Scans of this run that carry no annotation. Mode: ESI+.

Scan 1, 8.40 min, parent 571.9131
* x=503.3539 y=26
* x=487.3186 y=25
* x=485.3440 y=23
* x=445.3203 y=24
* x=429.2828 y=31
* x=428.3064 y=24
* x=387.2724 y=37
* x=371.2433 y=40
* x=370.2602 y=26
* x=369.2611 y=49
* x=311.2177 y=37
* x=255.1582 y=31
* x=233.1760 y=33
* x=175.1349 y=26
* x=174.1556 y=26
* x=173.1531 y=100
* x=117.0922 y=54
* x=115.1131 y=65

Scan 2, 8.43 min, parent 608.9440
* x=563.3790 y=25
* x=503.3445 y=22
* x=371.2414 y=32
* x=369.2603 y=25
* x=309.2775 y=62
* x=284.2708 y=39
* x=283.2635 y=99
* x=281.2520 y=34
* x=256.2344 y=20
* x=255.2307 y=97
* x=233.1723 y=64
* x=232.1996 y=21
* x=231.1934 y=36
* x=175.1335 y=33
* x=174.1609 y=20
* x=173.1548 y=100
* x=117.0910 y=40
* x=115.1124 y=54

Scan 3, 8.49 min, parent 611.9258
* x=611.9263 y=100
* x=429.2840 y=1
* x=427.3015 y=1
* x=387.2720 y=1
* x=371.2412 y=1
* x=369.2617 y=1
* x=311.2187 y=1
* x=231.1961 y=1
* x=173.1543 y=4
* x=117.0924 y=1
* x=115.1129 y=2

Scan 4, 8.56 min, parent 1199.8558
* x=1199.8574 y=100
* x=1197.9086 y=2
* x=1196.9025 y=4
* x=1195.9042 y=4
* x=1194.9073 y=1
* x=291.2170 y=1
* x=290.2415 y=1
* x=233.1727 y=1
* x=232.1993 y=1
* x=231.1958 y=3
* x=189.1480 y=1
* x=175.1317 y=1
* x=174.1576 y=3
* x=173.1540 y=10
* x=118.0946 y=1
* x=117.0924 y=3
* x=116.1172 y=2
* x=115.1133 y=5

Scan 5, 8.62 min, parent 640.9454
* x=640.9451 y=100
* x=621.4143 y=1
* x=563.3770 y=1
* x=487.3243 y=1
* x=445.3128 y=1
* x=429.2823 y=2
* x=427.3036 y=1
* x=387.2728 y=1
* x=371.2417 y=2
* x=369.2599 y=2
* x=313.1997 y=1
* x=311.2184 y=1
* x=231.1952 y=1
* x=185.1354 y=1
* x=174.1568 y=1
* x=173.1534 y=5
* x=117.0924 y=2
* x=115.1124 y=3

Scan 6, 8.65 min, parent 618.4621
* x=580.3857 y=20
* x=559.5054 y=20
* x=558.0107 y=39
* x=540.0040 y=100
* x=537.7889 y=20
* x=491.3443 y=22
* x=477.9886 y=37
* x=475.9841 y=48
* x=455.9869 y=28
* x=415.9681 y=41
* x=370.1926 y=20
* x=335.1789 y=21
* x=333.1752 y=26
* x=175.1338 y=20
* x=117.0928 y=83
* x=115.1116 y=26
* x=93.0650 y=20
* x=87.0454 y=21

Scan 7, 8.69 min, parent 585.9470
* x=569.3092 y=13
* x=507.2711 y=15
* x=469.3491 y=12
* x=460.3067 y=12
* x=441.2954 y=10
* x=421.2380 y=22
* x=377.2153 y=26
* x=375.1962 y=13
* x=333.1908 y=19
* x=305.1541 y=10
* x=289.1583 y=12
* x=283.2629 y=13
* x=283.1751 y=16
* x=221.1399 y=16
* x=177.1127 y=30
* x=166.0892 y=11
* x=133.0867 y=100
* x=89.0612 y=61

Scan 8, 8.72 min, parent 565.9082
* x=526.2911 y=11
* x=525.2845 y=17
* x=465.2652 y=17
* x=455.3246 y=12
* x=421.2433 y=16
* x=419.2279 y=11
* x=377.2158 y=22
* x=333.1855 y=13
* x=327.2029 y=11
* x=282.2794 y=19
* x=227.1983 y=11
* x=222.1428 y=10
* x=221.1147 y=10
* x=177.1128 y=47
* x=175.0985 y=10
* x=133.0867 y=100
* x=117.0922 y=14
* x=89.0619 y=18

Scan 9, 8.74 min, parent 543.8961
* x=526.2952 y=18
* x=525.2871 y=58
* x=481.2598 y=24
* x=457.3092 y=17
* x=455.3293 y=19
* x=437.2336 y=19
* x=435.2193 y=18
* x=421.2495 y=27
* x=377.2155 y=24
* x=334.1938 y=25
* x=333.1903 y=21
* x=283.1743 y=19
* x=221.1389 y=24
* x=199.0945 y=17
* x=177.1124 y=69
* x=166.0905 y=21
* x=133.0871 y=100
* x=89.0613 y=79

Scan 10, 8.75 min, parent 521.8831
* x=481.2603 y=45
* x=437.2297 y=21
* x=421.2410 y=27
* x=377.2169 y=29
* x=375.2024 y=16
* x=333.1887 y=22
* x=298.3465 y=70
* x=296.3268 y=25
* x=283.1748 y=21
* x=271.3220 y=24
* x=270.3140 y=61
* x=195.1199 y=18
* x=188.1041 y=17
* x=177.1140 y=66
* x=144.0774 y=16
* x=133.0868 y=100
* x=124.0814 y=21
* x=89.0609 y=46

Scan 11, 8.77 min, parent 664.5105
* x=543.3854 y=8
* x=487.3260 y=7
* x=429.2806 y=15
* x=387.2732 y=8
* x=371.2395 y=11
* x=369.2604 y=12
* x=311.2953 y=11
* x=311.2184 y=8
* x=309.2790 y=11
* x=291.2152 y=9
* x=289.2375 y=7
* x=233.1748 y=31
* x=231.1959 y=35
* x=175.1332 y=20
* x=174.1571 y=12
* x=173.1545 y=100
* x=117.0922 y=44
* x=115.1130 y=36

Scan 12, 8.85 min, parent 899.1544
* x=899.1461 y=12
* x=669.4572 y=20
* x=387.2716 y=11
* x=371.2405 y=12
* x=369.2607 y=14
* x=307.2494 y=16
* x=289.2367 y=17
* x=272.1964 y=19
* x=233.1765 y=20
* x=231.1965 y=46
* x=185.1335 y=12
* x=175.1353 y=28
* x=174.1565 y=19
* x=173.1540 y=100
* x=157.1245 y=13
* x=117.0929 y=31
* x=116.1174 y=11
* x=115.1129 y=47

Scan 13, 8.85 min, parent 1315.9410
* x=1315.9412 y=100
* x=1314.0092 y=2
* x=1313.4113 y=2
* x=1312.9972 y=9
* x=1311.9818 y=4
* x=1311.8848 y=1
* x=1310.9915 y=4
* x=669.4709 y=2
* x=475.0828 y=2
* x=289.2374 y=2
* x=256.2250 y=2
* x=231.1995 y=4
* x=174.1594 y=5
* x=173.1535 y=16
* x=117.0928 y=5
* x=116.1162 y=3
* x=115.1124 y=6
* x=59.0518 y=2

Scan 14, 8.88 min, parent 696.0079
* x=679.4567 y=18
* x=669.9576 y=19
* x=669.4659 y=15
* x=487.3245 y=17
* x=485.3406 y=16
* x=371.2411 y=22
* x=369.2617 y=25
* x=311.2183 y=23
* x=233.1768 y=38
* x=232.1980 y=16
* x=231.1933 y=45
* x=175.1340 y=30
* x=174.1568 y=27
* x=173.1540 y=100
* x=159.1382 y=20
* x=157.1249 y=19
* x=117.0922 y=36
* x=115.1126 y=45

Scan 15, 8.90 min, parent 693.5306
* x=487.3222 y=11
* x=429.2826 y=10
* x=427.3059 y=7
* x=387.2717 y=9
* x=371.2410 y=12
* x=369.2588 y=10
* x=311.2188 y=7
* x=289.2375 y=8
* x=249.2064 y=7
* x=233.1756 y=26
* x=231.1962 y=36
* x=175.1336 y=38
* x=174.1572 y=11
* x=173.1542 y=100
* x=159.1393 y=8
* x=117.0925 y=41
* x=115.1132 y=55
* x=115.0756 y=7

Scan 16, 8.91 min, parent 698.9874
* x=698.9884 y=100
* x=487.3268 y=2
* x=485.3428 y=1
* x=429.2805 y=3
* x=427.3026 y=2
* x=387.2744 y=2
* x=371.2416 y=2
* x=369.2639 y=2
* x=311.2174 y=2
* x=289.2380 y=1
* x=255.1554 y=1
* x=231.1952 y=4
* x=214.1555 y=2
* x=185.1351 y=2
* x=174.1583 y=2
* x=173.1540 y=8
* x=117.0928 y=2
* x=115.1133 y=4

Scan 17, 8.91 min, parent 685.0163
* x=543.3837 y=14
* x=503.3525 y=11
* x=487.3200 y=11
* x=429.2839 y=21
* x=427.3012 y=12
* x=387.2749 y=15
* x=371.2403 y=21
* x=369.2553 y=11
* x=291.2131 y=14
* x=234.1787 y=11
* x=233.1739 y=32
* x=231.1951 y=41
* x=175.1342 y=28
* x=173.1551 y=100
* x=117.0911 y=48
* x=115.1122 y=41
* x=115.0735 y=11
* x=87.0460 y=11

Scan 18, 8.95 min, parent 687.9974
* x=543.3865 y=8
* x=487.3248 y=6
* x=485.3433 y=7
* x=445.3119 y=7
* x=429.2819 y=18
* x=427.3019 y=7
* x=387.2720 y=8
* x=371.2402 y=14
* x=369.2596 y=11
* x=311.2192 y=13
* x=255.1575 y=8
* x=233.1749 y=16
* x=231.1960 y=20
* x=175.1333 y=12
* x=174.1579 y=7
* x=173.1546 y=100
* x=117.0923 y=35
* x=115.1130 y=38

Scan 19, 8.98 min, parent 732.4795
* x=730.4955 y=2
* x=729.4874 y=3
* x=710.4662 y=3
* x=700.9901 y=3
* x=700.4937 y=5
* x=699.9915 y=16
* x=699.9311 y=4
* x=699.4896 y=40
* x=698.9873 y=67
* x=698.4869 y=100
* x=660.4431 y=2
* x=503.4115 y=3
* x=195.1218 y=2
* x=175.1356 y=2
* x=173.1578 y=2
* x=154.0978 y=3
* x=89.0598 y=3
* x=83.0695 y=3

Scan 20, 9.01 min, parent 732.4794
* x=729.3834 y=3
* x=709.4307 y=3
* x=700.4863 y=6
* x=700.2350 y=3
* x=699.9866 y=13
* x=699.4892 y=40
* x=698.9885 y=84
* x=698.4854 y=100
* x=698.4119 y=7
* x=361.2430 y=4
* x=330.1054 y=3
* x=317.8756 y=3
* x=284.1167 y=3
* x=280.9668 y=3
* x=259.0342 y=3
* x=211.0365 y=3
* x=191.1780 y=4
* x=98.0622 y=3

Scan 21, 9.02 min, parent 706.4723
* x=706.4711 y=100
* x=703.5045 y=10
* x=418.2341 y=10
* x=387.2081 y=9
* x=359.0247 y=10
* x=311.2914 y=8
* x=308.1378 y=8
* x=295.8986 y=11
* x=283.2044 y=8
* x=282.2333 y=9
* x=255.1062 y=8
* x=219.1261 y=9
* x=198.8756 y=8
* x=194.1495 y=8
* x=177.1122 y=8
* x=173.1558 y=11
* x=111.0452 y=9
* x=101.0884 y=8

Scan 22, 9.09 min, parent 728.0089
* x=728.0090 y=100
* x=487.3229 y=1
* x=485.3449 y=1
* x=445.3131 y=1
* x=429.2821 y=2
* x=427.3028 y=1
* x=387.2717 y=1
* x=371.2404 y=2
* x=369.2596 y=1
* x=311.2191 y=1
* x=289.2377 y=1
* x=231.1959 y=3
* x=214.1558 y=1
* x=185.1344 y=1
* x=174.1581 y=1
* x=173.1543 y=7
* x=117.0926 y=2
* x=115.1131 y=4

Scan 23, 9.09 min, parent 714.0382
* x=601.4308 y=7
* x=485.3445 y=11
* x=429.2798 y=23
* x=427.3036 y=7
* x=387.2702 y=10
* x=371.2395 y=12
* x=369.2589 y=14
* x=311.2202 y=10
* x=289.2381 y=8
* x=234.1802 y=6
* x=233.1746 y=35
* x=231.1958 y=21
* x=175.1334 y=31
* x=174.1574 y=9
* x=173.1545 y=100
* x=117.0923 y=51
* x=115.1134 y=36
* x=115.0752 y=6

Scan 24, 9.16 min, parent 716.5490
* x=543.4102 y=9
* x=503.3774 y=7
* x=487.3459 y=8
* x=485.3651 y=7
* x=445.3334 y=11
* x=429.3023 y=14
* x=427.3215 y=8
* x=387.2879 y=8
* x=371.2571 y=15
* x=369.2774 y=12
* x=311.2316 y=11
* x=233.1852 y=18
* x=231.2064 y=28
* x=175.1413 y=15
* x=174.1658 y=10
* x=173.1624 y=100
* x=117.0974 y=31
* x=115.1177 y=37

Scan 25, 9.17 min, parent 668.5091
* x=666.6642 y=31
* x=665.6556 y=19
* x=657.3924 y=25
* x=429.2999 y=20
* x=419.2310 y=21
* x=312.3126 y=49
* x=311.3067 y=92
* x=310.2946 y=45
* x=309.2907 y=65
* x=283.2751 y=32
* x=283.1860 y=23
* x=265.1772 y=28
* x=221.1474 y=36
* x=199.1028 y=19
* x=177.1216 y=52
* x=144.0797 y=21
* x=133.0922 y=100
* x=89.0623 y=28

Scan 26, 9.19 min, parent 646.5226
* x=613.3961 y=32
* x=513.4301 y=17
* x=465.3169 y=20
* x=464.2988 y=16
* x=419.2555 y=16
* x=377.2475 y=28
* x=333.2212 y=20
* x=327.2304 y=16
* x=297.3066 y=22
* x=283.1982 y=43
* x=195.1376 y=16
* x=177.1275 y=62
* x=175.1184 y=19
* x=144.0916 y=25
* x=133.0985 y=100
* x=117.1020 y=19
* x=111.1250 y=22
* x=89.0685 y=21

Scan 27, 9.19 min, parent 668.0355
* x=665.6863 y=23
* x=657.4127 y=20
* x=427.3331 y=15
* x=391.2185 y=13
* x=313.3314 y=23
* x=312.3256 y=50
* x=311.3202 y=100
* x=310.3071 y=15
* x=309.3055 y=86
* x=283.2905 y=17
* x=282.2717 y=16
* x=239.1705 y=14
* x=221.1551 y=33
* x=177.1289 y=37
* x=168.1275 y=20
* x=133.0984 y=28
* x=97.1049 y=17
* x=89.0722 y=16

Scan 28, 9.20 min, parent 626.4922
* x=613.3876 y=89
* x=569.3593 y=39
* x=505.3802 y=46
* x=447.3293 y=58
* x=421.2715 y=53
* x=377.2515 y=62
* x=371.2731 y=43
* x=233.1966 y=51
* x=177.1277 y=78
* x=175.1478 y=58
* x=173.1686 y=100
* x=166.1073 y=43
* x=133.0984 y=94
* x=117.1015 y=99
* x=89.0690 y=53

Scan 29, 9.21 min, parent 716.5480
* x=504.3804 y=11
* x=487.3432 y=21
* x=485.3659 y=10
* x=445.3311 y=20
* x=429.2997 y=22
* x=427.3234 y=12
* x=371.2535 y=16
* x=369.2792 y=19
* x=312.2419 y=10
* x=311.2317 y=21
* x=233.1836 y=26
* x=231.2054 y=48
* x=175.1407 y=13
* x=174.1654 y=13
* x=173.1621 y=100
* x=117.0965 y=41
* x=115.1181 y=46
* x=99.0856 y=11

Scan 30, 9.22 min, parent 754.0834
* x=543.4072 y=11
* x=485.3652 y=14
* x=429.3007 y=14
* x=387.2898 y=7
* x=371.2576 y=15
* x=369.2759 y=13
* x=311.2336 y=11
* x=291.2302 y=9
* x=289.2493 y=13
* x=243.1872 y=9
* x=233.1850 y=27
* x=231.2055 y=51
* x=175.1414 y=14
* x=174.1650 y=19
* x=173.1615 y=100
* x=117.0969 y=32
* x=115.1181 y=40
* x=115.0817 y=11

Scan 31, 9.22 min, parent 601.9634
* x=569.3392 y=19
* x=541.4234 y=14
* x=525.3130 y=14
* x=481.2791 y=13
* x=421.2612 y=21
* x=419.2373 y=16
* x=377.2272 y=28
* x=375.2110 y=16
* x=333.2050 y=17
* x=309.2007 y=13
* x=283.1885 y=23
* x=239.1546 y=17
* x=221.1491 y=30
* x=177.1204 y=87
* x=133.0928 y=100
* x=117.0960 y=17
* x=97.1069 y=27
* x=89.0646 y=27

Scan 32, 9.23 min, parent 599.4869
* x=569.3377 y=17
* x=525.3115 y=12
* x=421.2573 y=10
* x=419.2451 y=12
* x=409.2924 y=8
* x=377.2275 y=24
* x=327.2137 y=9
* x=283.2775 y=8
* x=283.1902 y=10
* x=221.1496 y=10
* x=217.1145 y=9
* x=177.1209 y=47
* x=144.0797 y=12
* x=133.0928 y=100
* x=131.0773 y=16
* x=89.0652 y=35
* x=87.0511 y=10
* x=85.1069 y=8

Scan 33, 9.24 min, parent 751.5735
* x=487.3265 y=7
* x=429.2823 y=11
* x=427.3026 y=6
* x=387.2728 y=6
* x=371.2415 y=9
* x=369.2622 y=9
* x=311.2185 y=7
* x=291.2157 y=6
* x=289.2384 y=11
* x=233.1751 y=28
* x=232.1983 y=6
* x=231.1960 y=38
* x=214.1562 y=6
* x=175.1331 y=23
* x=174.1575 y=11
* x=173.1546 y=100
* x=117.0923 y=28
* x=115.1129 y=36

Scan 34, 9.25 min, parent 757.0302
* x=757.0306 y=100
* x=543.3867 y=1
* x=487.3232 y=1
* x=445.3135 y=1
* x=429.2824 y=2
* x=427.3053 y=1
* x=371.2421 y=2
* x=369.2621 y=1
* x=311.2183 y=1
* x=289.2367 y=1
* x=243.1774 y=1
* x=231.1964 y=4
* x=214.1556 y=2
* x=185.1344 y=2
* x=174.1566 y=1
* x=173.1548 y=10
* x=117.0927 y=2
* x=115.1132 y=4

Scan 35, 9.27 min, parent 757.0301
* x=757.0305 y=100
* x=543.3866 y=1
* x=485.3431 y=1
* x=445.3135 y=1
* x=429.2829 y=2
* x=427.3026 y=1
* x=387.2710 y=1
* x=371.2393 y=2
* x=369.2614 y=1
* x=311.2207 y=1
* x=289.2383 y=1
* x=231.1958 y=2
* x=214.1559 y=2
* x=185.1345 y=2
* x=174.1582 y=1
* x=173.1547 y=7
* x=117.0924 y=1
* x=115.1132 y=3

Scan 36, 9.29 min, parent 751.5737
* x=487.3241 y=6
* x=429.2832 y=10
* x=387.2726 y=5
* x=371.2400 y=9
* x=369.2610 y=8
* x=347.2790 y=5
* x=311.2200 y=6
* x=291.2162 y=6
* x=289.2372 y=9
* x=233.1748 y=19
* x=231.1956 y=30
* x=214.1551 y=10
* x=185.1351 y=8
* x=175.1336 y=12
* x=174.1574 y=9
* x=173.1547 y=100
* x=117.0922 y=28
* x=115.1129 y=37

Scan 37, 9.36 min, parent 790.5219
* x=788.6008 y=3
* x=787.5561 y=12
* x=787.0490 y=6
* x=786.5483 y=7
* x=768.5248 y=4
* x=758.5323 y=4
* x=758.0292 y=13
* x=757.5291 y=37
* x=757.0281 y=100
* x=756.9509 y=3
* x=756.5272 y=80
* x=503.6663 y=4
* x=299.0544 y=3
* x=214.1553 y=4
* x=201.1516 y=3
* x=179.1163 y=4
* x=173.1523 y=4
* x=85.0743 y=3

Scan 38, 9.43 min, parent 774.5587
* x=487.3253 y=6
* x=485.3481 y=6
* x=429.2826 y=9
* x=371.2389 y=13
* x=369.2567 y=11
* x=311.2178 y=8
* x=255.1561 y=5
* x=233.1751 y=19
* x=232.1965 y=9
* x=231.1947 y=19
* x=175.1335 y=17
* x=174.1560 y=22
* x=173.1539 y=100
* x=159.1382 y=9
* x=157.1221 y=6
* x=117.0922 y=44
* x=116.1166 y=7
* x=115.1124 y=34

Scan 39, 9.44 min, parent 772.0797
* x=659.4641 y=6
* x=485.3425 y=10
* x=445.3112 y=6
* x=429.2794 y=10
* x=387.2696 y=7
* x=371.2383 y=12
* x=347.2788 y=6
* x=311.2191 y=12
* x=291.2192 y=8
* x=289.2367 y=13
* x=233.1737 y=25
* x=231.1949 y=21
* x=175.1326 y=17
* x=174.1582 y=13
* x=173.1542 y=100
* x=157.1237 y=7
* x=117.0923 y=39
* x=115.1129 y=31

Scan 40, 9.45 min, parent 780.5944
* x=487.3232 y=5
* x=429.2826 y=10
* x=387.2719 y=5
* x=371.2401 y=9
* x=369.2613 y=9
* x=347.2795 y=6
* x=311.2206 y=7
* x=291.2171 y=6
* x=289.2378 y=11
* x=233.1757 y=21
* x=231.1961 y=32
* x=214.1562 y=8
* x=185.1349 y=10
* x=175.1343 y=14
* x=174.1575 y=9
* x=173.1547 y=100
* x=117.0923 y=30
* x=115.1130 y=40

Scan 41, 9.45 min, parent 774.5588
* x=543.3802 y=10
* x=487.3242 y=9
* x=445.3103 y=6
* x=429.2820 y=13
* x=387.2700 y=8
* x=371.2411 y=11
* x=313.1971 y=7
* x=311.2193 y=9
* x=291.2170 y=7
* x=255.1581 y=6
* x=234.1779 y=7
* x=233.1747 y=31
* x=231.1957 y=28
* x=175.1340 y=13
* x=174.1569 y=10
* x=173.1550 y=100
* x=117.0920 y=35
* x=115.1129 y=35

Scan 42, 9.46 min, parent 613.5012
* x=613.4990 y=100
* x=611.4100 y=3
* x=610.5737 y=5
* x=359.2215 y=2
* x=349.1551 y=2
* x=345.1294 y=2
* x=325.0671 y=2
* x=312.3090 y=3
* x=311.2970 y=9
* x=284.2678 y=9
* x=283.2623 y=11
* x=256.2330 y=3
* x=255.2346 y=8
* x=230.7346 y=2
* x=226.9509 y=2
* x=197.1078 y=2
* x=195.1194 y=3
* x=137.0623 y=2

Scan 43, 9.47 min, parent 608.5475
* x=451.3615 y=7
* x=311.2905 y=16
* x=310.2839 y=16
* x=309.2759 y=44
* x=284.2649 y=13
* x=283.2640 y=100
* x=282.2569 y=11
* x=281.2432 y=23
* x=281.1142 y=8
* x=269.2520 y=9
* x=256.2425 y=7
* x=255.2303 y=44
* x=253.2148 y=18
* x=251.1281 y=8
* x=205.0510 y=7
* x=177.1129 y=21
* x=133.0871 y=18
* x=89.0608 y=12

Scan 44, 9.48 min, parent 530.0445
* x=527.4481 y=29
* x=525.3513 y=32
* x=447.2873 y=60
* x=445.3068 y=35
* x=429.2773 y=47
* x=397.2296 y=30
* x=369.3426 y=29
* x=197.0797 y=46
* x=173.1559 y=100
* x=158.9629 y=46
* x=117.0925 y=38
* x=115.1131 y=54

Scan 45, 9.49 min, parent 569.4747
* x=569.4740 y=100
* x=567.6348 y=4
* x=495.2632 y=5
* x=479.1625 y=4
* x=379.1508 y=5
* x=311.2956 y=4
* x=311.0005 y=5
* x=291.1043 y=4
* x=264.2786 y=4
* x=255.2011 y=4
* x=211.0887 y=5
* x=203.1390 y=4
* x=180.0743 y=4
* x=175.1012 y=4
* x=124.0886 y=5
* x=123.0481 y=4
* x=104.0087 y=6
* x=89.0617 y=4

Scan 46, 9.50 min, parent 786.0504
* x=786.0510 y=100
* x=543.3857 y=1
* x=487.3231 y=1
* x=429.2812 y=1
* x=387.2702 y=1
* x=371.2405 y=1
* x=369.2610 y=1
* x=311.2189 y=1
* x=289.2372 y=1
* x=243.1760 y=1
* x=232.1986 y=1
* x=231.1958 y=3
* x=214.1557 y=2
* x=185.1345 y=1
* x=174.1572 y=1
* x=173.1543 y=7
* x=117.0924 y=1
* x=115.1130 y=3

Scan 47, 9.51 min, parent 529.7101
* x=447.2887 y=66
* x=445.3117 y=70
* x=437.2840 y=52
* x=430.2865 y=70
* x=429.2681 y=73
* x=387.2706 y=56
* x=371.2408 y=59
* x=369.2535 y=93
* x=321.1295 y=52
* x=255.2278 y=52
* x=173.1503 y=75
* x=123.0436 y=60
* x=104.0086 y=100

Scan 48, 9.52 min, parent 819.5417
* x=817.6177 y=7
* x=816.0977 y=7
* x=816.0618 y=5
* x=815.5677 y=11
* x=787.5508 y=18
* x=787.0497 y=34
* x=786.7678 y=5
* x=786.5502 y=57
* x=786.0479 y=100
* x=785.9291 y=5
* x=785.5478 y=100
* x=785.2138 y=5
* x=487.3221 y=5
* x=367.1678 y=6
* x=309.2959 y=5
* x=215.1352 y=5
* x=175.1316 y=6
* x=81.0400 y=5

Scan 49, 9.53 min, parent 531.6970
* x=531.6984 y=100
* x=529.4115 y=13
* x=529.3671 y=14
* x=505.3326 y=16
* x=487.3293 y=13
* x=445.3144 y=18
* x=429.2848 y=26
* x=389.2509 y=18
* x=387.2710 y=17
* x=372.2631 y=14
* x=370.2657 y=12
* x=369.2509 y=14
* x=301.9229 y=16
* x=193.0773 y=19
* x=173.1534 y=19
* x=157.9959 y=15
* x=130.0959 y=12
* x=115.1134 y=13

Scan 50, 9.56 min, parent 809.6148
* x=429.2798 y=10
* x=387.2720 y=9
* x=371.2349 y=7
* x=369.2607 y=7
* x=349.2589 y=7
* x=347.2798 y=7
* x=291.2157 y=8
* x=289.2348 y=13
* x=234.1776 y=6
* x=233.1763 y=28
* x=231.1957 y=34
* x=214.1554 y=7
* x=175.1334 y=17
* x=174.1543 y=9
* x=173.1544 y=100
* x=117.0935 y=26
* x=115.1133 y=26
* x=115.0772 y=9

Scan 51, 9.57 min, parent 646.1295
* x=621.4196 y=41
* x=618.4351 y=39
* x=587.4019 y=38
* x=545.3798 y=41
* x=503.3507 y=34
* x=429.2821 y=44
* x=371.2407 y=64
* x=369.2606 y=33
* x=361.2346 y=50
* x=313.2000 y=38
* x=311.2172 y=52
* x=309.2819 y=63
* x=296.2647 y=36
* x=289.2427 y=44
* x=231.1935 y=56
* x=193.0969 y=36
* x=173.1565 y=100
* x=117.0914 y=64

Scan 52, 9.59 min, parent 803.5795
* x=601.4316 y=15
* x=430.2786 y=14
* x=429.2857 y=15
* x=387.2669 y=14
* x=371.2400 y=16
* x=369.2615 y=16
* x=365.2922 y=12
* x=311.2204 y=13
* x=233.1763 y=27
* x=231.1968 y=41
* x=175.1322 y=25
* x=174.1580 y=15
* x=173.1536 y=100
* x=118.0973 y=10
* x=117.0923 y=35
* x=115.1131 y=33
* x=115.0769 y=15
* x=101.0968 y=13

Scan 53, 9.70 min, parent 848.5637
* x=845.0918 y=9
* x=844.5853 y=6
* x=822.5696 y=5
* x=816.5794 y=9
* x=816.0734 y=24
* x=815.5731 y=45
* x=815.0724 y=97
* x=814.9830 y=5
* x=814.8771 y=7
* x=814.5684 y=100
* x=814.0872 y=5
* x=801.6799 y=5
* x=621.4164 y=5
* x=590.0947 y=5
* x=453.2721 y=5
* x=231.0557 y=5
* x=173.1403 y=4
* x=157.1238 y=6

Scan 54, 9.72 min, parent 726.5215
* x=657.3577 y=32
* x=515.3627 y=44
* x=465.2704 y=40
* x=417.2306 y=31
* x=385.2364 y=31
* x=377.2152 y=31
* x=333.1960 y=34
* x=327.2034 y=45
* x=309.2765 y=35
* x=283.1753 y=38
* x=265.1532 y=31
* x=255.2411 y=32
* x=177.1134 y=56
* x=175.0985 y=37
* x=133.0878 y=100
* x=89.0595 y=96
* x=88.0498 y=34
* x=80.0554 y=33

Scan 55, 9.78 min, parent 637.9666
* x=613.3378 y=8
* x=356.2947 y=5
* x=312.2985 y=5
* x=311.2932 y=28
* x=310.2842 y=15
* x=309.2791 y=62
* x=284.2666 y=24
* x=283.2626 y=100
* x=283.1735 y=6
* x=281.2499 y=12
* x=255.2328 y=10
* x=239.1530 y=5
* x=222.1388 y=5
* x=221.1343 y=5
* x=177.1135 y=13
* x=166.0880 y=5
* x=133.0878 y=24
* x=117.0926 y=5

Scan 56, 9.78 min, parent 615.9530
* x=613.3383 y=64
* x=569.3114 y=64
* x=526.2823 y=31
* x=525.2858 y=38
* x=421.2367 y=27
* x=377.2133 y=51
* x=333.1920 y=29
* x=284.2614 y=28
* x=283.1746 y=38
* x=221.1385 y=27
* x=199.0950 y=43
* x=177.1107 y=99
* x=175.0960 y=39
* x=166.0910 y=36
* x=134.0902 y=35
* x=133.0876 y=100
* x=117.0905 y=39
* x=89.0602 y=95

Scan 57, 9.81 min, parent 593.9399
* x=570.7344 y=22
* x=569.3103 y=38
* x=513.3776 y=18
* x=421.2457 y=54
* x=419.2224 y=19
* x=375.1963 y=19
* x=283.2656 y=28
* x=269.2484 y=24
* x=239.1510 y=27
* x=221.1394 y=30
* x=210.1208 y=18
* x=195.0988 y=17
* x=188.1069 y=26
* x=177.1120 y=50
* x=175.0926 y=18
* x=134.0886 y=19
* x=133.0873 y=100
* x=89.0600 y=21

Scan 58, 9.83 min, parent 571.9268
* x=570.3914 y=100
* x=570.3202 y=6
* x=570.0559 y=86
* x=569.7227 y=5
* x=569.3154 y=8
* x=564.3786 y=5
* x=525.2878 y=4
* x=429.2931 y=5
* x=421.2351 y=5
* x=371.2393 y=6
* x=369.2592 y=10
* x=311.2215 y=5
* x=177.1122 y=7
* x=144.0790 y=6
* x=133.0865 y=10
* x=89.0615 y=8

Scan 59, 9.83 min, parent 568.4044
* x=566.6249 y=91
* x=565.6131 y=58
* x=564.3739 y=48
* x=563.3732 y=100
* x=487.3263 y=50
* x=445.3076 y=99
* x=427.3036 y=85
* x=387.2686 y=83
* x=371.2432 y=59
* x=369.2567 y=66
* x=311.2224 y=90
* x=255.2314 y=51
* x=233.1741 y=64
* x=231.1976 y=69
* x=173.1550 y=99
* x=133.0872 y=73
* x=117.0916 y=47
* x=115.1136 y=52

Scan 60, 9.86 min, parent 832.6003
* x=733.5140 y=8
* x=487.3251 y=11
* x=429.2847 y=19
* x=387.2760 y=9
* x=372.2423 y=8
* x=371.2408 y=13
* x=369.2631 y=9
* x=311.2175 y=10
* x=289.2364 y=8
* x=255.1575 y=13
* x=233.1747 y=28
* x=232.1976 y=10
* x=231.1953 y=39
* x=175.1347 y=18
* x=174.1570 y=17
* x=173.1549 y=100
* x=117.0929 y=41
* x=115.1134 y=33

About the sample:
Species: Homo sapiens
Instrument: maXis
Sample: material: axilla skin swab; side: Left; clinical group: transplant recipients, chronic illness; time: lab visit; method: reverse phase C18, ESI positive, maXis Impact HD; treatment: immunosuppressant therapy after organ transplant; extract: methanol 100%
Dataset: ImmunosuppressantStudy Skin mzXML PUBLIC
